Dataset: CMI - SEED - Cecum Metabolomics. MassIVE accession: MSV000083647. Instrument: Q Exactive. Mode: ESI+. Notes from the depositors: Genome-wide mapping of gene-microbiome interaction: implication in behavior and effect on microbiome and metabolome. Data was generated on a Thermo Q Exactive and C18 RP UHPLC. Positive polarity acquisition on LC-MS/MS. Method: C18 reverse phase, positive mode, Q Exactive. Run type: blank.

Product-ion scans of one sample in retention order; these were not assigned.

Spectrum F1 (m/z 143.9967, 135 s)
78.9971 68
84.9597 999
97.0075 280
102.0130 91
102.9702 196
120.0234 844
120.9808 35
121.9659 197
122.0191 924

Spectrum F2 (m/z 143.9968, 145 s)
60.9580 33
62.9294 32
78.9974 72
84.9597 999
97.0076 335
102.0128 100
102.9701 175
120.0235 819
120.9805 33
121.9660 246
122.0191 842

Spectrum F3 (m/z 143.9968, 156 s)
60.9867 59
62.9294 62
78.9972 82
79.0179 60
84.9597 840
97.0075 285
102.0129 85
102.9700 111
120.0234 999
121.9659 249
122.0191 829

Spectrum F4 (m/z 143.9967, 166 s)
60.9580 31
62.9294 64
78.9973 75
84.9597 999
97.0074 228
102.0131 64
102.9704 126
120.0235 798
120.9808 64
121.9662 251
122.0191 997

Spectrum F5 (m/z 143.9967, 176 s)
60.9582 101
60.9869 59
62.9296 31
78.9974 75
79.0182 37
84.9597 783
97.0076 295
102.0129 124
102.9703 124
103.9558 32
120.0235 999
121.9660 279
122.0191 950

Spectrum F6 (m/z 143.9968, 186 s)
60.9580 64
62.9294 43
78.9972 77
79.0180 32
84.9597 881
97.0075 362
102.0130 103
102.9701 147
103.9555 35
104.0086 33
120.0235 939
121.9660 356
122.0191 999

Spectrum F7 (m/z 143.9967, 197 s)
60.9582 31
62.9296 34
78.9974 87
84.9597 759
97.0075 272
102.0133 75
102.9702 135
120.0234 701
121.9660 369
122.0191 999

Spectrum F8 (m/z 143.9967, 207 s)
60.9580 33
62.9293 69
78.9969 102
79.0179 101
84.9597 591
97.0075 234
102.0130 68
102.9700 107
104.0084 34
120.0235 782
121.9660 300
122.0191 999

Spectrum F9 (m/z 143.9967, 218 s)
60.9580 89
62.9294 66
78.9973 36
79.0179 36
84.9597 824
97.0075 285
102.0128 68
102.9703 96
120.0235 687
120.9651 32
121.9660 368
122.0191 999

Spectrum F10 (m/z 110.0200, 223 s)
59.9052 54
67.0547 90
75.9463 64
87.0039 999

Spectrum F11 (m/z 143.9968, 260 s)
60.9581 102
62.9295 101
79.0181 135
84.9597 565
88.0230 74
97.0074 208
102.9703 84
103.9558 43
120.0234 474
121.9660 635
122.0191 999

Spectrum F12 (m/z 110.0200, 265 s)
67.0546 48
69.0453 50
77.9991 78
81.0704 34
83.0609 43
87.0040 999
93.0452 39
96.0096 49

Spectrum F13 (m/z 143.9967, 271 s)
56.9652 31
60.9580 101
62.9294 124
70.0126 43
79.0180 376
84.9597 574
88.0231 173
97.0074 209
102.0128 35
102.9702 72
103.9553 90
120.0235 454
121.9660 801
122.0190 999

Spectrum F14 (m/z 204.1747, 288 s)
68.8951 45
113.9637 632
131.9742 108
139.9819 220
204.1747 999

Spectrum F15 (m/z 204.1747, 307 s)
72.9374 69
84.9597 51
98.9019 45
99.1183 41
113.9636 999
131.9741 282
177.0187 43
191.9686 44
204.1747 597

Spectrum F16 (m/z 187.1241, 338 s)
57.9870 30
60.9791 36
70.0879 30
88.0219 227
96.9430 35
116.1071 66
122.9650 68
146.8500 34
163.9757 39
171.1059 36
187.1226 999

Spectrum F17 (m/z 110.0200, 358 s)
72.9372 60
77.9988 90
87.0040 999
90.9477 35
96.0093 106

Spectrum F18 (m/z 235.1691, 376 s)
57.0703 222
117.8630 33
170.0033 39
179.1059 275
235.1676 999

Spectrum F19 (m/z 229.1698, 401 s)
99.0373 33
229.1697 999

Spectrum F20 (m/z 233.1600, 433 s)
55.0022 189
148.1124 291
174.1279 999
213.8208 253

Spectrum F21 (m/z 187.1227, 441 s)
75.9457 16
83.9014 17
88.0214 99
122.9643 39
145.9799 17
152.8840 16
187.1227 999

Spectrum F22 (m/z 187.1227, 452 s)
88.0213 72
122.9643 33
187.1226 999

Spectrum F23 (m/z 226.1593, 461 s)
55.0548 45
69.0702 84
86.9634 54
90.9766 444
226.1593 999

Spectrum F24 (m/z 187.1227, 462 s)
88.0215 106
122.9643 77
187.1227 999

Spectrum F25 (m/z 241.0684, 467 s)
50.4735 735
50.6796 755
57.4475 843
57.4637 761
59.8090 821
67.7291 841
72.6329 819
79.4369 988
110.5338 944
174.1264 999
182.5425 976

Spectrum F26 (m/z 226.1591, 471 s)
90.9766 422
115.0713 45
226.1594 999

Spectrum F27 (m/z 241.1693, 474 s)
72.8771 45
141.8743 59
181.8494 52
241.1698 999

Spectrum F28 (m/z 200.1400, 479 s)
74.0966 163
76.9332 35
90.9768 25
100.0750 20
115.9642 21
117.9595 363
118.0906 19
135.9698 99
172.0994 42
173.1084 26
200.1432 999

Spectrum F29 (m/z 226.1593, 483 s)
58.0676 41
66.0502 40
69.0703 47
90.9766 557
96.9294 47
100.8806 48
137.9072 42
226.1597 999

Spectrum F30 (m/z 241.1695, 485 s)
78.0600 43
101.9193 41
129.9124 48
155.9376 43
241.1696 999
